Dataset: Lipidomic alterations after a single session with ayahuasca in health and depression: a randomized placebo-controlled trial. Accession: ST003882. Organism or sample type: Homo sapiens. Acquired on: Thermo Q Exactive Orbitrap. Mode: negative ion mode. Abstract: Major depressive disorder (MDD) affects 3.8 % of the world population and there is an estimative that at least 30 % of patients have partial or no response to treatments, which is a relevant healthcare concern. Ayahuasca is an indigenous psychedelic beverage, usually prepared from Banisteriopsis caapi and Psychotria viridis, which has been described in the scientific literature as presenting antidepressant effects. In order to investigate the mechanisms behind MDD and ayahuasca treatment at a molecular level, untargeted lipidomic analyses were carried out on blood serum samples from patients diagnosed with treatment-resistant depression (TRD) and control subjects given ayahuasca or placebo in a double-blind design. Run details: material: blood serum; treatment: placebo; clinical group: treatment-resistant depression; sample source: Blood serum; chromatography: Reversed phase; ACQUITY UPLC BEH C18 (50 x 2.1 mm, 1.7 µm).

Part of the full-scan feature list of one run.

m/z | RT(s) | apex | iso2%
597.2171 | 316 | 8.9e4 | -
146.9190 | 316 | 8.5e4 | -
547.3117 | 316 | 8.0e4 | -
231.9433 | 318 | 8.9e4 | -
343.0372 | 318 | 8.0e4 | -
197.9631 | 318 | 2.6e5 | -
178.0955 | 318 | 8.6e4 | -
146.9605 | 319 | 1.9e5 | -
168.0301 | 319 | 1.1e5 | -
171.0200 | 319 | 9.6e4 | -
490.8728 | 319 | 8.1e4 | -
406.9361 | 320 | 8.5e4 | -
451.8751 | 320 | 8.5e4 | -
448.8462 | 320 | 8.3e4 | -
396.1459 | 321 | 8.1e4 | -
435.8611 | 321 | 7.7e4 | -
375.1847 | 321 | 2.9e5 | 30
187.1340 | 321 | 1.2e5 | -
129.0194 | 321 | 9.8e4 | -
469.3102 | 321 | 8.6e4 | -
418.9129 | 321 | 8.6e4 | -
347.8781 | 321 | 7.8e4 | -
141.0111 | 322 | 2.8e5 | -
188.9718 | 322 | 1.0e5 | -
117.0557 | 322 | 7.8e4 | -
428.9149 | 323 | 9.0e4 | -
211.9313 | 323 | 8.2e4 | -
216.9177 | 323 | 1.6e5 | -
169.0170 | 323 | 9.2e4 | -
297.2799 | 323 | 8.0e4 | -
267.2329 | 324 | 2.3e5 | -
183.0047 | 324 | 1.0e5 | -
231.0873 | 326 | 1.1e5 | -
118.0411 | 326 | 1.0e5 | -
372.2752 | 326 | 9.2e4 | -
591.2797 | 326 | 3.3e5 | 63
389.4953 | 326 | 2.8e5 | -
445.2562 | 326 | 2.3e5 | -
213.0256 | 326 | 2.1e5 | -
141.0616 | 326 | 1.5e5 | -
171.0663 | 326 | 1.3e5 | -
241.1446 | 326 | 1.2e5 | -
213.0155 | 326 | 1.2e5 | -
415.2336 | 326 | 1.1e5 | -
413.2205 | 326 | 1.1e5 | -
445.2415 | 326 | 1.1e5 | -
176.9809 | 326 | 1.1e5 | -
471.2624 | 326 | 9.3e4 | -
341.1962 | 326 | 8.5e4 | -
127.0765 | 326 | 7.8e4 | -
215.1651 | 326 | 7.7e4 | -
280.9741 | 327 | 3.6e5 | -
513.3022 | 327 | 3.6e5 | 35
137.0275 | 327 | 3.5e5 | -
389.0884 | 327 | 3.3e5 | -
538.3491 | 327 | 3.2e5 | -
159.9755 | 327 | 2.8e5 | -
326.1875 | 327 | 2.8e5 | -
463.0123 | 327 | 2.4e5 | -
207.0121 | 327 | 2.3e5 | -
313.1648 | 327 | 2.2e5 | -
496.3131 | 327 | 2.0e5 | -
510.3283 | 327 | 1.6e5 | -
217.1081 | 327 | 1.6e5 | -
616.3250 | 327 | 1.5e5 | -
423.3841 | 327 | 1.5e5 | -
185.0277 | 327 | 1.4e5 | -
357.1920 | 327 | 1.3e5 | -
257.2395 | 327 | 1.3e5 | -
329.1605 | 327 | 1.3e5 | -
271.2281 | 327 | 1.2e5 | -
300.0804 | 327 | 1.2e5 | -
186.1135 | 327 | 1.2e5 | -
257.1397 | 327 | 1.2e5 | -
494.3415 | 327 | 1.1e5 | -
300.2625 | 327 | 1.1e5 | -
283.1915 | 327 | 1.1e5 | -
547.3117 | 327 | 1.1e5 | -
430.9912 | 327 | 1.1e5 | -
689.5574 | 327 | 1.1e5 | -
257.1031 | 327 | 1.0e5 | -
298.1562 | 327 | 9.4e4 | -
431.2284 | 327 | 9.1e4 | -
257.1760 | 327 | 8.8e4 | -
245.1031 | 327 | 8.7e4 | -
392.2654 | 328 | 4.0e5 | -
377.0581 | 328 | 4.0e5 | -
619.3000 | 328 | 3.7e5 | -
585.5094 | 328 | 2.8e5 | -
116.9209 | 328 | 2.5e5 | -
437.2757 | 328 | 2.5e5 | -
245.9969 | 328 | 2.2e5 | -
453.2891 | 328 | 2.0e5 | -
265.1479 | 328 | 2.0e5 | -
282.9711 | 328 | 1.9e5 | -
246.9943 | 328 | 1.7e5 | -
661.5268 | 328 | 1.6e5 | -
318.0363 | 328 | 1.6e5 | -
381.3372 | 328 | 1.3e5 | -
139.0070 | 328 | 1.3e5 | -
369.3010 | 328 | 1.3e5 | -
359.2076 | 328 | 1.3e5 | -
373.1867 | 328 | 1.3e5 | -
497.3145 | 328 | 1.2e5 | -
126.9872 | 328 | 1.2e5 | -
183.0330 | 328 | 1.2e5 | -
287.0446 | 328 | 1.2e5 | -
285.2073 | 328 | 1.2e5 | -
401.2179 | 328 | 1.1e5 | -
224.0232 | 328 | 1.1e5 | -
473.2794 | 328 | 1.0e5 | -
294.1794 | 328 | 9.9e4 | -
221.9993 | 328 | 9.5e4 | -
327.2545 | 328 | 8.1e4 | -
100.9336 | 329 | 3.9e5 | -
366.9934 | 329 | 2.0e5 | -
389.0789 | 329 | 1.8e5 | -
156.9809 | 329 | 1.5e5 | -
531.2838 | 329 | 1.3e5 | -
403.1971 | 329 | 1.3e5 | -
378.9850 | 329 | 1.2e5 | -
161.0455 | 329 | 1.0e5 | -
223.0273 | 329 | 1.0e5 | -
259.1552 | 329 | 9.5e4 | -
393.1704 | 329 | 7.7e4 | -
400.9983 | 329 | 2.0e5 | -
331.1398 | 329 | 1.2e5 | -
327.1808 | 329 | 1.2e5 | -
490.8732 | 329 | 9.7e4 | -
572.8051 | 329 | 8.9e4 | -
382.0296 | 329 | 8.6e4 | -
452.0722 | 329 | 8.0e4 | -
522.2383 | 330 | 1.2e5 | -
113.9262 | 330 | 1.1e5 | -
259.1188 | 330 | 9.7e4 | -
218.9633 | 331 | 1.3e5 | -
213.1135 | 331 | 9.3e4 | -
149.0095 | 331 | 9.2e4 | -
136.8630 | 331 | 8.1e4 | -
140.9128 | 331 | 1.7e5 | -
146.9595 | 331 | 1.6e5 | -
470.2605 | 331 | 1.6e5 | -
330.9469 | 331 | 1.4e5 | -
276.9313 | 331 | 1.4e5 | -
145.0869 | 331 | 9.5e4 | -
141.0111 | 332 | 2.5e5 | -
407.2651 | 332 | 1.4e5 | -
372.8654 | 332 | 1.0e5 | -
396.1461 | 332 | 9.9e4 | -
189.0074 | 332 | 9.0e4 | -
171.0199 | 332 | 8.6e4 | -
621.0007 | 332 | 7.8e4 | -
141.0083 | 333 | 1.0e5 | -
241.1445 | 333 | 8.9e4 | -
334.9924 | 333 | 8.8e4 | -
343.0373 | 333 | 7.7e4 | -
146.9598 | 334 | 1.8e5 | -
140.9720 | 334 | 1.4e5 | -
253.1445 | 334 | 9.1e4 | -
217.0134 | 335 | 3.4e5 | -
216.9886 | 335 | 1.7e5 | -
169.0169 | 335 | 8.1e4 | -
293.9457 | 335 | 7.9e4 | -
141.0221 | 336 | 2.7e5 | -
217.0116 | 336 | 2.5e5 | -
216.9193 | 336 | 1.4e5 | -
465.2796 | 336 | 1.1e5 | -
415.2335 | 337 | 9.5e4 | -
113.0245 | 337 | 7.7e4 | -
660.3489 | 338 | 1.1e5 | -
129.0194 | 338 | 9.4e4 | -
217.0880 | 339 | 1.5e5 | -
352.9486 | 339 | 1.0e5 | -
209.0043 | 339 | 9.4e4 | -
211.9314 | 340 | 8.3e4 | -
117.0558 | 341 | 8.5e4 | -
391.3155 | 341 | 1.0e5 | -
229.1442 | 341 | 9.6e4 | -
172.1060 | 341 | 8.1e4 | -
141.0224 | 342 | 2.7e5 | -
216.9943 | 342 | 2.6e5 | -
175.0975 | 342 | 8.1e4 | -
415.3063 | 343 | 1.3e5 | -
194.9060 | 343 | 8.9e4 | -
217.0201 | 343 | 8.0e4 | -
141.0252 | 344 | 1.0e5 | -
149.0607 | 344 | 9.6e4 | -
490.8728 | 344 | 7.8e4 | -
421.2991 | 345 | 1.1e5 | -
163.0400 | 345 | 9.3e4 | -
253.1444 | 345 | 8.0e4 | -
348.8756 | 346 | 1.8e5 | -
356.9772 | 346 | 8.2e4 | -
189.9795 | 346 | 8.1e4 | -
217.0138 | 346 | 3.3e5 | -
146.9716 | 346 | 1.9e5 | -
330.9558 | 346 | 1.8e5 | -
689.5569 | 346 | 1.1e5 | -
227.1290 | 346 | 1.0e5 | -
343.1759 | 346 | 8.3e4 | -
